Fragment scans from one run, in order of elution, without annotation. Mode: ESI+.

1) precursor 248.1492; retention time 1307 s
mz 123.0986 intens 100
mz 97.0279 intens 60
mz 70.9398 intens 54
mz 215.9857 intens 47
mz 137.0321 intens 41
mz 230.1460 intens 39
mz 121.0833 intens 39
mz 56.9046 intens 35
mz 113.9902 intens 35
mz 100.9520 intens 34
mz 195.1274 intens 34
mz 110.9595 intens 31
mz 155.8404 intens 29
mz 107.0409 intens 26
mz 94.9894 intens 25
mz 93.0977 intens 25
mz 142.1403 intens 24
mz 99.0449 intens 24
mz 109.0124 intens 24
mz 203.8476 intens 23
mz 155.0149 intens 23
mz 54.9936 intens 22
mz 139.0246 intens 20
mz 68.9976 intens 20
mz 143.0176 intens 19
mz 74.0929 intens 18
mz 188.1452 intens 17
mz 234.0143 intens 17

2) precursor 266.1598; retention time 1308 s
mz 150.0064 intens 100
mz 123.0438 intens 20
mz 98.9760 intens 10
mz 96.9845 intens 7
mz 120.9653 intens 7
mz 100.9946 intens 6
mz 117.0522 intens 5
mz 70.9620 intens 4
mz 84.9334 intens 4
mz 56.9145 intens 3
mz 141.0599 intens 3
mz 112.9367 intens 3
mz 103.0477 intens 3
mz 234.1807 intens 2
mz 202.1553 intens 2
mz 93.0584 intens 2
mz 220.1091 intens 2

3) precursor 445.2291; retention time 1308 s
mz 198.8546 intens 100
mz 156.8509 intens 85
mz 201.0670 intens 77
mz 229.1386 intens 67
mz 358.3338 intens 61
mz 197.0113 intens 58
mz 231.0857 intens 57
mz 185.0250 intens 56
mz 227.0402 intens 49
mz 314.0474 intens 48
mz 69.9258 intens 45
mz 344.3023 intens 44
mz 171.2012 intens 43
mz 85.8946 intens 42
mz 187.1775 intens 40
mz 217.1131 intens 34
mz 277.9134 intens 31
mz 359.1396 intens 31
mz 148.9120 intens 27
mz 213.1744 intens 26
mz 298.0426 intens 26
mz 307.1623 intens 24
mz 340.9276 intens 22
mz 90.9917 intens 22
mz 261.2315 intens 22
mz 166.8733 intens 21
mz 325.0416 intens 21
mz 341.8927 intens 20

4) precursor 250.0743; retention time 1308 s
mz 204.0571 intens 100
mz 172.0086 intens 98
mz 126.0100 intens 88
mz 128.9460 intens 75
mz 126.9098 intens 75
mz 119.0532 intens 73
mz 109.0930 intens 70
mz 137.9589 intens 47
mz 231.9901 intens 45
mz 185.9377 intens 37
mz 54.9079 intens 32
mz 184.1460 intens 31
mz 177.9975 intens 31
mz 128.0713 intens 30
mz 218.0500 intens 30
mz 111.0639 intens 29
mz 155.8295 intens 26
mz 109.9442 intens 26
mz 151.0343 intens 25
mz 141.9481 intens 25
mz 158.0545 intens 24
mz 104.9077 intens 23
mz 86.0023 intens 23
mz 235.9784 intens 22
mz 99.0993 intens 22
mz 112.8476 intens 21
mz 173.9233 intens 20
mz 111.9820 intens 19

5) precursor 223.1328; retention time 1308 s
mz 148.9056 intens 100
mz 135.1057 intens 41
mz 159.0683 intens 35
mz 147.0662 intens 33
mz 121.0137 intens 32
mz 107.1096 intens 27
mz 177.1388 intens 26
mz 163.0114 intens 26
mz 133.0204 intens 23
mz 205.1172 intens 21
mz 145.0231 intens 21
mz 92.9524 intens 20
mz 191.0334 intens 16
mz 119.1510 intens 16
mz 105.0410 intens 15
mz 209.0058 intens 14
mz 137.1118 intens 12
mz 187.0766 intens 12
mz 109.0500 intens 11
mz 146.1162 intens 11
mz 174.9903 intens 10
mz 131.0674 intens 10
mz 68.9706 intens 10
mz 123.0926 intens 9
mz 156.9314 intens 9
mz 94.9011 intens 9
mz 58.9142 intens 9
mz 80.9033 intens 8

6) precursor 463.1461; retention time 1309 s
mz 359.9159 intens 100
mz 358.9289 intens 45
mz 341.9507 intens 34
mz 340.9606 intens 20
mz 148.9202 intens 18
mz 225.0428 intens 12
mz 72.9411 intens 11
mz 90.9931 intens 11
mz 149.9031 intens 9
mz 215.2468 intens 8
mz 346.7341 intens 7
mz 300.2554 intens 6
mz 342.8248 intens 5
mz 364.3127 intens 5
mz 360.7428 intens 5
mz 301.8134 intens 5
mz 79.9629 intens 4
mz 282.0799 intens 4
mz 343.8633 intens 4
mz 213.0724 intens 4
mz 430.0565 intens 4
mz 326.2324 intens 3
mz 431.9992 intens 3
mz 127.8399 intens 3
mz 167.9901 intens 3
mz 373.7716 intens 3
mz 366.9498 intens 3
mz 154.8808 intens 3

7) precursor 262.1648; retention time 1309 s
mz 99.0370 intens 100
mz 127.0548 intens 93
mz 113.0810 intens 64
mz 108.9239 intens 29
mz 111.0338 intens 24
mz 80.9221 intens 22
mz 88.0102 intens 19
mz 163.1352 intens 16
mz 120.9472 intens 16
mz 123.1192 intens 14
mz 95.1194 intens 14
mz 125.0652 intens 12
mz 151.0579 intens 12
mz 216.1171 intens 11
mz 167.1181 intens 11
mz 139.0927 intens 10
mz 137.1320 intens 10
mz 169.1738 intens 10
mz 202.1296 intens 10
mz 85.0087 intens 9
mz 244.0082 intens 9
mz 68.9966 intens 9
mz 160.1353 intens 9
mz 198.0478 intens 8
mz 158.2015 intens 8
mz 185.0742 intens 8
mz 227.2841 intens 7
mz 188.1064 intens 7

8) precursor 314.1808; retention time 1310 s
mz 102.9536 intens 100
mz 89.0303 intens 44
mz 132.9030 intens 27
mz 86.9165 intens 26
mz 130.9654 intens 23
mz 91.0073 intens 15
mz 148.9234 intens 11
mz 175.0022 intens 8
mz 149.8652 intens 7
mz 177.0679 intens 6
mz 92.0436 intens 6
mz 147.0124 intens 4
mz 165.0675 intens 4
mz 162.9817 intens 3
mz 121.0780 intens 3
mz 100.0571 intens 3
mz 151.9753 intens 2
mz 207.0780 intens 2

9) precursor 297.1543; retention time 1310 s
mz 102.9703 intens 100
mz 89.0267 intens 60
mz 86.9144 intens 30
mz 133.0649 intens 16
mz 177.0297 intens 14
mz 154.0929 intens 13
mz 201.0697 intens 12
mz 179.1400 intens 10
mz 161.0398 intens 10
mz 68.9882 intens 10
mz 151.0449 intens 9
mz 165.0579 intens 9
mz 100.0471 intens 8
mz 209.0809 intens 8
mz 250.9215 intens 8
mz 233.0673 intens 8
mz 137.0405 intens 7
mz 146.9125 intens 7
mz 105.0004 intens 7
mz 109.9166 intens 6
mz 107.0962 intens 6
mz 131.0254 intens 6
mz 123.9732 intens 5
mz 262.2266 intens 5
mz 175.1678 intens 5
mz 111.1305 intens 5
mz 237.0742 intens 5
mz 158.9422 intens 5

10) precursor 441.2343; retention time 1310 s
mz 342.0979 intens 100
mz 245.0334 intens 62
mz 69.9079 intens 50
mz 213.1625 intens 43
mz 169.0875 intens 31
mz 197.1663 intens 16
mz 195.9782 intens 15
mz 126.0778 intens 14
mz 326.1006 intens 11
mz 309.2797 intens 11
mz 308.0579 intens 11
mz 184.9558 intens 11
mz 85.9682 intens 9
mz 215.1218 intens 9
mz 115.9196 intens 9
mz 212.0239 intens 7
mz 72.0576 intens 6
mz 289.1414 intens 6
mz 211.0449 intens 6
mz 344.2537 intens 6
mz 321.9820 intens 5
mz 198.9882 intens 5
mz 221.1444 intens 5
mz 231.1401 intens 5
mz 201.1313 intens 4
mz 98.0079 intens 4
mz 183.8598 intens 4
mz 146.8598 intens 4

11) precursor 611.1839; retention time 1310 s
mz 356.0619 intens 100
mz 285.0693 intens 72
mz 299.0083 intens 61
mz 73.0236 intens 38
mz 355.0578 intens 35
mz 221.0919 intens 34
mz 222.0570 intens 30
mz 238.9931 intens 25
mz 149.1479 intens 23
mz 419.9408 intens 20
mz 299.9639 intens 17
mz 240.0306 intens 13
mz 408.3958 intens 12
mz 285.9683 intens 12
mz 517.1076 intens 12
mz 490.9462 intens 9
mz 345.9223 intens 9
mz 333.9020 intens 9
mz 317.7451 intens 8
mz 166.0607 intens 8
mz 166.9832 intens 7
mz 223.8280 intens 7
mz 310.9986 intens 7
mz 91.9895 intens 7
mz 401.9687 intens 6
mz 314.9713 intens 6
mz 404.9853 intens 5
mz 499.8763 intens 5

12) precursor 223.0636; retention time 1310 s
mz 148.9412 intens 100
mz 107.0850 intens 28
mz 109.0643 intens 27
mz 159.0503 intens 26
mz 135.1478 intens 26
mz 121.0219 intens 25
mz 208.9219 intens 22
mz 191.0313 intens 22
mz 177.0391 intens 22
mz 147.1409 intens 22
mz 144.9851 intens 20
mz 122.9597 intens 19
mz 162.9928 intens 19
mz 205.1213 intens 16
mz 132.8366 intens 15
mz 136.9989 intens 15
mz 118.9460 intens 14
mz 105.0769 intens 13
mz 175.1112 intens 9
mz 130.9552 intens 9
mz 94.9502 intens 9
mz 81.0123 intens 8
mz 92.9657 intens 8
mz 146.0509 intens 8
mz 83.0539 intens 8
mz 172.1316 intens 7
mz 164.8612 intens 7
mz 97.0256 intens 6

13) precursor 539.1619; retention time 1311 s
mz 301.0382 intens 100
mz 299.9277 intens 60
mz 283.9532 intens 56
mz 299.0352 intens 39
mz 302.0051 intens 34
mz 283.0557 intens 34
mz 148.9638 intens 31
mz 361.9625 intens 28
mz 345.8642 intens 26
mz 347.9299 intens 23
mz 344.1082 intens 22
mz 347.0454 intens 22
mz 281.2879 intens 20
mz 417.9874 intens 18
mz 225.0081 intens 18
mz 168.8455 intens 13
mz 223.1142 intens 13
mz 282.2741 intens 13
mz 361.1022 intens 13
mz 329.7341 intens 12
mz 151.0222 intens 12
mz 150.1037 intens 12
mz 167.8345 intens 12
mz 212.8814 intens 11
mz 416.9435 intens 9
mz 72.9836 intens 8
mz 196.0193 intens 8
mz 325.0543 intens 8

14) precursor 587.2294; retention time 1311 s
mz 125.9836 intens 100
mz 204.1074 intens 95
mz 144.0851 intens 67
mz 186.0714 intens 59
mz 137.9675 intens 38
mz 59.9354 intens 12
mz 310.3593 intens 9
mz 168.1438 intens 9
mz 244.3018 intens 7
mz 320.2949 intens 6
mz 255.9141 intens 6
mz 344.2691 intens 6
mz 116.0865 intens 6
mz 341.7823 intens 6
mz 428.3381 intens 4
mz 439.0680 intens 4

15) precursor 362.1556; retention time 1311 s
mz 231.0006 intens 100
mz 69.8844 intens 31
mz 201.0030 intens 30
mz 184.9448 intens 25
mz 104.0287 intens 25
mz 85.9628 intens 15
mz 203.0276 intens 10
mz 184.2201 intens 9
mz 156.0258 intens 7
mz 217.0515 intens 6
mz 168.0364 intens 5
mz 132.0663 intens 5
mz 180.9430 intens 5
mz 87.9686 intens 5
mz 127.0011 intens 5
mz 183.1894 intens 4
mz 173.1557 intens 4
mz 309.0157 intens 4
mz 270.1033 intens 4
mz 316.0427 intens 3
mz 215.1027 intens 3
mz 213.2505 intens 3
mz 141.0145 intens 3
mz 186.9563 intens 3
mz 186.0369 intens 3
mz 166.0258 intens 3
mz 330.0999 intens 3
mz 107.0712 intens 3

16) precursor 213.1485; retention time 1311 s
mz 121.0032 intens 100
mz 102.8511 intens 99
mz 152.9855 intens 89
mz 95.0508 intens 86
mz 107.0010 intens 83
mz 134.9988 intens 60
mz 109.1147 intens 60
mz 93.0270 intens 57
mz 137.1080 intens 52
mz 149.0104 intens 45
mz 96.9244 intens 45
mz 110.0673 intens 45
mz 124.9866 intens 44
mz 68.9913 intens 39
mz 138.9820 intens 35
mz 119.0793 intens 32
mz 198.8602 intens 31
mz 116.8951 intens 30
mz 195.2049 intens 29
mz 111.0056 intens 29
mz 98.9915 intens 28
mz 82.9991 intens 28
mz 123.1304 intens 27
mz 166.9684 intens 23
mz 177.1689 intens 22
mz 78.9227 intens 19
mz 91.0080 intens 19
mz 120.0031 intens 19

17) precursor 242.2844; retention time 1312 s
mz 242.2811 intens 100
mz 142.1634 intens 37
mz 186.2823 intens 21
mz 184.2486 intens 9
mz 130.2729 intens 3
mz 100.1501 intens 3

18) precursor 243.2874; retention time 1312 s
mz 143.0285 intens 100
mz 142.1216 intens 86
mz 187.1179 intens 85
mz 185.2282 intens 33
mz 186.2125 intens 32
mz 184.1729 intens 14
mz 109.1290 intens 7
mz 135.0820 intens 6
mz 131.0237 intens 6
mz 130.1351 intens 5
mz 101.0529 intens 4
mz 125.0716 intens 3
mz 211.0930 intens 3
mz 56.9545 intens 3
mz 129.1201 intens 3
mz 197.1649 intens 3

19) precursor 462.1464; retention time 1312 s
mz 358.8669 intens 100
mz 340.8808 intens 49
mz 148.9026 intens 24
mz 224.9391 intens 13
mz 91.0415 intens 13
mz 167.0957 intens 10
mz 72.9265 intens 8
mz 342.7284 intens 5
mz 373.0650 intens 5
mz 324.8966 intens 4
mz 361.0713 intens 4
mz 429.3254 intens 3
mz 105.0826 intens 3
mz 361.9606 intens 3
mz 223.0497 intens 3
mz 285.1536 intens 2
mz 362.7960 intens 2
mz 345.0852 intens 2
mz 111.1202 intens 2

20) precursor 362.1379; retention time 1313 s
mz 230.9657 intens 100
mz 200.9997 intens 41
mz 69.9290 intens 32
mz 185.0111 intens 31
mz 103.9692 intens 25
mz 88.0700 intens 9
mz 180.9938 intens 7
mz 228.8896 intens 7
mz 212.9962 intens 6
mz 131.9984 intens 6
mz 182.9818 intens 6
mz 203.0429 intens 5
mz 100.0470 intens 5
mz 247.1686 intens 5
mz 114.1015 intens 5
mz 212.0089 intens 5
mz 86.0502 intens 5
mz 134.0978 intens 5
mz 55.9678 intens 5
mz 82.9746 intens 4
mz 156.1718 intens 4
mz 126.9020 intens 4
mz 196.9488 intens 4
mz 143.0401 intens 3
mz 173.0145 intens 3
mz 273.2038 intens 3
mz 302.2896 intens 3
mz 263.0586 intens 2

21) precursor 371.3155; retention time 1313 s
mz 128.9142 intens 100
mz 111.0239 intens 94
mz 101.0388 intens 92
mz 146.9102 intens 70
mz 284.8916 intens 30
mz 71.0310 intens 15
mz 133.0215 intens 15
mz 142.9698 intens 15
mz 293.0243 intens 15
mz 209.0046 intens 13
mz 169.0810 intens 12
mz 88.9610 intens 12
mz 282.1796 intens 12
mz 282.9420 intens 11
mz 142.1875 intens 10
mz 194.0481 intens 9
mz 299.0170 intens 8
mz 329.0224 intens 8
mz 268.0787 intens 8
mz 339.0119 intens 8
mz 311.1454 intens 8
mz 81.1085 intens 7
mz 144.9639 intens 7
mz 213.1627 intens 6
mz 265.1885 intens 6
mz 208.1573 intens 6
mz 195.8142 intens 6
mz 275.6942 intens 6

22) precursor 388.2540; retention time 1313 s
mz 88.9192 intens 100
mz 132.9608 intens 75
mz 129.0251 intens 18
mz 177.0591 intens 11
mz 111.0243 intens 10
mz 147.0094 intens 8
mz 101.0622 intens 6
mz 226.1856 intens 5
mz 130.9946 intens 3
mz 371.2675 intens 2

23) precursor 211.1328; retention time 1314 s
mz 135.0716 intens 100
mz 108.9831 intens 76
mz 123.1281 intens 66
mz 164.9016 intens 56
mz 150.9532 intens 55
mz 107.0648 intens 54
mz 95.0384 intens 53
mz 178.9882 intens 53
mz 183.0840 intens 43
mz 192.9762 intens 42
mz 147.1262 intens 37
mz 119.0484 intens 34
mz 104.9586 intens 33
mz 98.9877 intens 29
mz 133.0101 intens 29
mz 137.0398 intens 28
mz 56.9622 intens 25
mz 125.0010 intens 22
mz 168.9586 intens 21
mz 149.0275 intens 20
mz 196.9620 intens 20
mz 93.0265 intens 18
mz 111.0196 intens 18
mz 90.9841 intens 17
mz 79.0058 intens 16
mz 134.0060 intens 16
mz 80.9318 intens 15
mz 139.0934 intens 14

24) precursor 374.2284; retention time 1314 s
mz 215.0374 intens 100
mz 86.0367 intens 69
mz 197.0704 intens 60
mz 129.0862 intens 26
mz 132.0935 intens 15
mz 86.9699 intens 11
mz 170.0671 intens 8
mz 160.1311 intens 7
mz 245.1438 intens 6
mz 199.0947 intens 6
mz 102.1129 intens 6
mz 115.9983 intens 5
mz 177.0918 intens 5
mz 83.9000 intens 4
mz 181.1091 intens 4
mz 85.0460 intens 3
mz 130.1123 intens 3
mz 159.0416 intens 3
mz 127.1229 intens 3
mz 88.0232 intens 3
mz 279.0707 intens 2
mz 69.9659 intens 2
mz 225.1824 intens 2
mz 227.1405 intens 2
mz 100.1069 intens 2
mz 311.9034 intens 2
mz 252.0165 intens 2

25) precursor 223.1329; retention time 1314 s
mz 148.9064 intens 100
mz 121.0402 intens 33
mz 107.0472 intens 32
mz 147.1599 intens 32
mz 159.0710 intens 25
mz 144.9229 intens 24
mz 163.0475 intens 24
mz 104.8824 intens 21
mz 177.1381 intens 20
mz 119.0002 intens 20
mz 135.0349 intens 18
mz 137.0731 intens 16
mz 92.9758 intens 16
mz 209.0213 intens 15
mz 205.1020 intens 15
mz 81.0368 intens 14
mz 133.1081 intens 13
mz 165.0061 intens 12
mz 175.1778 intens 10
mz 82.9464 intens 10
mz 192.9924 intens 9
mz 109.0992 intens 9
mz 95.0198 intens 9
mz 68.9659 intens 7
mz 123.0378 intens 7
mz 91.0467 intens 7
mz 178.0254 intens 7
mz 142.9113 intens 7

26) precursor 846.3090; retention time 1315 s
mz 144.9694 intens 100
mz 96.9370 intens 17
mz 127.0346 intens 15
mz 431.7787 intens 7
mz 328.8928 intens 6
mz 246.9603 intens 5
mz 163.0267 intens 5
mz 223.0024 intens 4
mz 150.1551 intens 4
mz 102.9777 intens 3
mz 363.0129 intens 3

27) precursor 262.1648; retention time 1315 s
mz 98.9702 intens 100
mz 127.0928 intens 77
mz 112.9532 intens 60
mz 109.0201 intens 31
mz 80.9631 intens 24
mz 111.0005 intens 20
mz 230.0152 intens 18
mz 139.0408 intens 15
mz 107.0370 intens 15
mz 88.0580 intens 13
mz 123.1053 intens 13
mz 163.0454 intens 12
mz 83.0273 intens 12
mz 180.9065 intens 12
mz 166.9948 intens 12
mz 134.9422 intens 11
mz 68.8952 intens 11
mz 124.9888 intens 10
mz 153.1440 intens 8
mz 154.1194 intens 8
mz 191.0687 intens 7
mz 97.0129 intens 6
mz 121.0569 intens 6
mz 247.9200 intens 5
mz 195.0632 intens 5
mz 137.0787 intens 5
mz 215.9715 intens 5
mz 139.9892 intens 5

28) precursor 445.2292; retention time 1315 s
mz 156.9543 intens 100
mz 185.0675 intens 87
mz 199.1453 intens 74
mz 201.0964 intens 73
mz 187.1546 intens 60
mz 69.9175 intens 57
mz 228.9788 intens 50
mz 358.9745 intens 48
mz 197.0249 intens 46
mz 217.1707 intens 46
mz 325.0810 intens 33
mz 340.8592 intens 30
mz 227.1078 intens 29
mz 243.0472 intens 29
mz 314.2215 intens 27
mz 298.9105 intens 25
mz 358.2036 intens 24
mz 148.9455 intens 24
mz 116.1479 intens 23
mz 344.1910 intens 23
mz 247.0381 intens 20
mz 340.2177 intens 19
mz 215.0164 intens 18
mz 300.1022 intens 16
mz 71.9141 intens 15
mz 284.1681 intens 15
mz 73.0054 intens 15
mz 91.0153 intens 15

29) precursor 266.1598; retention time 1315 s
mz 150.0107 intens 100
mz 123.0467 intens 21
mz 97.1044 intens 12
mz 58.9327 intens 9
mz 99.0265 intens 8
mz 101.0993 intens 8
mz 121.0517 intens 8
mz 117.0108 intens 5
mz 56.9316 intens 4
mz 71.0821 intens 3
mz 247.9606 intens 3
mz 234.0395 intens 2
mz 131.1658 intens 2
mz 202.9428 intens 2
mz 206.1634 intens 2
mz 141.0226 intens 2

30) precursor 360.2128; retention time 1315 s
mz 85.9555 intens 100
mz 183.0835 intens 53
mz 87.9968 intens 52
mz 162.9197 intens 52
mz 201.1076 intens 50
mz 229.0619 intens 26
mz 115.9118 intens 24
mz 215.0876 intens 21
mz 199.2392 intens 21
mz 105.0005 intens 20
mz 131.9149 intens 20
mz 209.1291 intens 14
mz 181.0238 intens 11
mz 213.2355 intens 11
mz 155.9586 intens 11
mz 101.9983 intens 11
mz 196.0728 intens 10
mz 300.0996 intens 10
mz 196.9858 intens 8
mz 129.0261 intens 8
mz 95.0375 intens 7
mz 69.9890 intens 7
mz 257.0097 intens 7
mz 161.1707 intens 7
mz 226.1136 intens 6
mz 217.0556 intens 6
mz 244.9395 intens 6
mz 256.0375 intens 6

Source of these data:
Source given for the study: grassland soil
Mass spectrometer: Orbitrap Fusion
Study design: Water extract of grassland soil from a prairie biological station was analysed by LC-MS as a tutorial dataset.
Preparation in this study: Soil extracted with water; analysed by LC-MS on an Orbitrap Fusion.
Method: Orbitrap Fusion
Material: soil
Extract: water
Setting: prairie grassland
Title: Konza Prairie soil LCMS analysis
Tags: soil, metals, grassland
